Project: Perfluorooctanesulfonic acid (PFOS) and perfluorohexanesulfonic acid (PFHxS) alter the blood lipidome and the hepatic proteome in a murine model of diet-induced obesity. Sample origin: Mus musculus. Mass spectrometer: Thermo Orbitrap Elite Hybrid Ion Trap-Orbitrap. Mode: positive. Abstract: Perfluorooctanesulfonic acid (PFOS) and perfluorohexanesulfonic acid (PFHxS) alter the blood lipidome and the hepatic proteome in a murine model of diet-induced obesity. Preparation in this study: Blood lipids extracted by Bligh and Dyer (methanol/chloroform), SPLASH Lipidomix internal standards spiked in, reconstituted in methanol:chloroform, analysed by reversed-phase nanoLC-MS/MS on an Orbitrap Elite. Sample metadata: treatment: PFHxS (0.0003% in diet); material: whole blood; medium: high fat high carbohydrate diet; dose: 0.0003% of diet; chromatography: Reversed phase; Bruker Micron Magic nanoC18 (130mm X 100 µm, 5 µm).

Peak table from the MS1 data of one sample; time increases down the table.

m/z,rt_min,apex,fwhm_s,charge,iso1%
461.287,35.35,4.6e3,165,-,-
621.416,35.35,2.9e3,25,-,-
573.089,35.35,2.8e3,13,-,-
543.327,35.35,2.1e3,259,-,-
415.245,35.35,1.6e3,32,-,-
469.330,35.35,1.5e3,53,-,-
560.332,35.35,1.4e3,21,-,-
503.084,35.35,1.4e3,44,-,-
372.311,35.35,1.3e3,20,-,-
379.245,35.35,1.3e3,50,-,-
501.318,35.35,1.3e3,29,-,-
373.236,35.35,1.3e3,32,-,-
360.222,35.41,1.3e3,23,-,-
410.166,35.49,1.7e4,12,-,-
367.245,35.49,1.8e3,122,-,-
361.234,35.55,9.3e3,154,1,20
384.098,35.55,7.9e3,16,-,-
575.103,35.55,2.0e3,103,-,-
471.096,35.55,2.0e3,173,-,-
403.361,35.55,1.9e3,179,-,-
395.167,35.55,1.8e3,208,-,-
473.057,35.55,1.5e3,23,-,-
1005.240,35.55,1.4e3,40,-,-
363.251,35.55,1.3e3,80,-,-
359.101,35.63,7.4e3,13,-,-
387.155,35.63,3.8e3,13,-,-
379.209,35.63,1.2e3,16,-,-
443.112,35.68,1.4e3,8,-,-
519.327,35.68,1.3e3,36,-,-
595.135,35.68,1.3e3,36,-,-
532.113,35.70,4.3e3,11,-,-
536.333,35.74,2.3e3,260,-,-
703.211,35.74,1.7e3,50,-,-
637.106,35.74,1.2e3,36,-,-
542.323,35.76,3.1e3,116,-,-
389.230,35.76,2.1e3,169,-,-
515.281,35.76,2.0e3,32,-,-
526.292,35.76,1.7e3,22,-,-
461.950,35.76,1.3e3,16,-,-
403.282,35.76,1.2e3,23,-,-
